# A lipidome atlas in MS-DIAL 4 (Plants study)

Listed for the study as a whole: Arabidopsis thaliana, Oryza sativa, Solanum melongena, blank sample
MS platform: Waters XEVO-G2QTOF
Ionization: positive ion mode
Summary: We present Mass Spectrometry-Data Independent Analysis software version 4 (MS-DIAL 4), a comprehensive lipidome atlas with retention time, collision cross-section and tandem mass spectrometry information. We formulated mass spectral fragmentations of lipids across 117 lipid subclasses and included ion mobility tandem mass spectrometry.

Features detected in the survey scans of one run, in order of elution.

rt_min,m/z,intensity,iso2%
7.40,338.343,5.2e2,-
7.40,784.573,4.8e2,-
7.40,199.168,4.8e2,-
7.40,1156.930,3.9e2,-
7.40,858.771,2.7e2,-
7.41,705.636,1.9e3,-
7.41,914.781,1.3e3,-
7.41,638.636,9.5e2,-
7.41,171.149,8.1e2,-
7.41,712.486,7.5e2,-
7.41,190.962,7.3e2,-
7.41,650.647,6.0e2,-
7.41,745.657,5.8e2,-
7.41,543.478,4.6e2,-
7.41,716.508,3.3e2,-
7.41,850.758,3.0e2,-
7.41,466.500,2.9e2,-
7.41,942.818,1.5e3,-
7.41,983.272,1.2e3,-
7.41,908.748,9.6e2,-
7.41,1032.844,8.7e2,-
7.41,421.448,8.6e2,-
7.41,747.604,6.8e2,-
7.41,1034.851,3.6e2,-
7.41,258.116,3.0e2,-
7.41,450.354,8.4e2,-
7.41,421.436,6.7e2,-
7.41,983.843,5.1e2,-
7.41,778.527,4.5e2,-
7.41,296.262,3.9e2,-
7.41,128.108,3.5e2,-
7.41,915.538,3.0e2,-
7.42,465.501,1.4e3,-
7.42,595.478,9.8e2,-
7.42,726.672,9.8e2,-
7.42,881.743,9.0e2,-
7.42,706.629,7.0e2,-
7.42,464.514,6.9e2,-
7.42,872.672,6.1e2,-
7.42,928.795,5.9e2,-
7.42,619.637,5.6e2,-
7.42,616.560,4.6e2,-
7.42,156.137,4.5e2,-
7.42,984.832,3.6e2,-
7.42,709.583,3.1e2,-
7.43,392.287,2.4e3,-
7.43,602.579,1.6e3,-
7.43,689.652,1.3e3,-
7.43,526.557,9.9e2,-
7.43,507.554,8.2e2,-
7.43,690.669,6.8e2,-
7.43,756.550,6.6e2,-
7.43,768.708,5.4e2,-
7.43,1033.863,3.8e2,-
7.43,857.737,3.3e2,-
7.44,1039.886,9.7e2,-
7.44,1058.872,7.3e2,-
7.44,909.784,4.2e2,-
7.44,444.410,3.7e2,-
7.44,543.495,3.6e2,-
7.44,713.485,2.8e2,-
7.45,700.663,1.8e3,-
7.45,602.587,1.5e3,-
7.45,114.093,9.1e2,-
7.45,742.693,8.5e2,-
7.45,171.134,5.6e2,-
7.45,1019.862,4.8e2,-
7.45,920.822,4.4e2,-
7.45,759.581,3.1e2,-
7.47,1330.241,2.4e3,-
7.47,427.386,2.1e3,-
7.47,701.655,1.5e3,-
7.47,741.689,7.9e2,-
7.47,720.612,6.6e2,-
7.47,1389.249,5.1e2,-
7.47,615.582,4.7e2,-
7.47,653.402,4.5e2,-
7.49,921.761,1.1e3,-
7.49,714.663,8.6e2,-
7.49,338.338,6.4e2,-
7.49,191.180,5.6e2,-
7.50,768.690,1.7e3,-
7.50,816.709,6.5e2,-
7.50,1022.829,4.2e2,-
7.50,611.547,3.4e2,-
7.53,893.541,2.6e3,-
7.53,1008.829,2.5e3,30
7.53,913.669,1.5e3,-
7.53,638.639,1.1e3,-
7.53,780.549,8.5e2,-
7.53,767.704,7.4e2,-
7.53,769.676,7.2e2,-
7.53,897.785,6.8e2,-
7.53,688.485,6.4e2,-
7.53,710.473,6.1e2,-
7.53,822.592,5.0e2,-
7.53,813.650,4.2e2,-
7.56,855.720,1.6e3,-
7.56,676.597,1.5e3,-
7.56,149.022,1.1e3,-
7.56,621.602,9.2e2,-
7.56,714.505,8.7e2,-
7.56,758.557,8.5e2,-
7.56,688.497,5.4e2,-
7.56,757.548,3.6e2,-
7.56,103.113,3.1e2,-
7.59,553.442,1.8e3,-
7.59,569.423,6.0e2,-
7.59,941.816,6.0e2,-
7.59,677.608,6.0e2,-
7.59,778.543,3.2e2,-
7.61,274.274,2.3e3,-
7.61,782.637,1.7e3,-
7.61,881.735,7.6e2,-
7.61,856.735,4.6e2,-
7.61,393.293,4.0e2,-
7.61,716.524,3.8e2,-
7.63,942.807,1.3e3,-
7.63,427.378,1.2e3,-
7.63,111.117,3.0e2,-
7.63,668.593,2.8e2,-
7.64,916.794,1.9e3,-
7.64,534.423,1.1e3,-
7.64,782.568,4.4e2,-
7.64,922.765,3.9e2,-
7.65,296.331,8.7e2,-
7.65,121.123,8.1e2,-
7.65,972.868,5.3e2,-
7.65,679.608,3.7e2,-
7.66,279.158,1.2e3,-
7.66,1008.843,1.0e3,-
7.66,630.586,9.9e2,-
7.66,619.617,8.0e2,-
7.66,835.770,6.8e2,-
7.66,845.715,5.3e2,-
7.66,728.674,4.7e2,-
7.66,338.347,4.7e2,-
7.67,716.689,2.1e3,-
7.67,149.931,1.9e3,-
7.67,861.745,1.8e3,-
7.67,687.607,1.2e3,-
7.67,597.433,9.7e2,-
7.67,712.487,9.6e2,-
7.67,864.630,8.2e2,-
7.67,758.566,7.7e2,-
7.67,823.736,7.5e2,-
7.67,595.489,7.2e2,-
7.67,419.315,5.4e2,-
7.67,875.802,5.0e2,-
7.67,764.522,4.1e2,-
7.67,626.586,4.0e2,-
7.67,781.557,3.4e2,-
7.69,188.958,1.7e3,-
7.69,684.624,1.2e3,-
7.69,445.385,1.1e3,-
7.69,878.761,7.9e2,-
7.69,597.422,6.5e2,-
7.69,151.097,6.3e2,-
7.69,685.473,5.6e2,-
7.69,552.429,4.4e2,-
7.69,128.108,4.0e2,-
7.72,1181.783,1.7e3,-
7.72,190.957,1.7e3,-
7.72,595.482,1.4e3,-
7.72,943.814,1.1e3,-
7.72,714.497,9.8e2,-
7.72,709.635,9.6e2,-
7.72,643.433,8.7e2,-
7.72,756.548,7.6e2,-
7.72,889.538,7.6e2,-
7.72,890.051,5.9e2,-
7.72,747.608,5.4e2,-
7.72,749.634,5.4e2,-
7.72,747.662,5.2e2,-
7.72,444.388,5.0e2,-
7.74,764.630,2.5e3,-
7.74,712.659,1.3e3,-
7.74,893.532,1.2e3,-
7.74,595.452,1.1e3,-
7.74,1180.779,1.1e3,-
7.74,635.631,1.0e3,-
7.74,998.847,8.0e2,-
7.74,792.707,7.1e2,-
7.74,972.850,6.7e2,-
7.74,543.492,6.5e2,-
7.74,696.656,5.3e2,-
7.74,981.830,5.1e2,-
7.74,834.763,5.1e2,-
7.74,544.491,4.7e2,-
7.74,538.338,4.3e2,-
7.74,537.264,3.8e2,-
7.77,604.601,2.0e3,-
7.77,924.794,1.4e3,-
7.77,636.642,4.7e2,-
7.77,752.707,3.2e2,-
7.79,1010.832,2.0e3,-
7.79,964.801,1.9e3,-
7.79,908.763,1.2e3,-
7.79,895.535,7.8e2,-
7.79,251.187,7.6e2,-
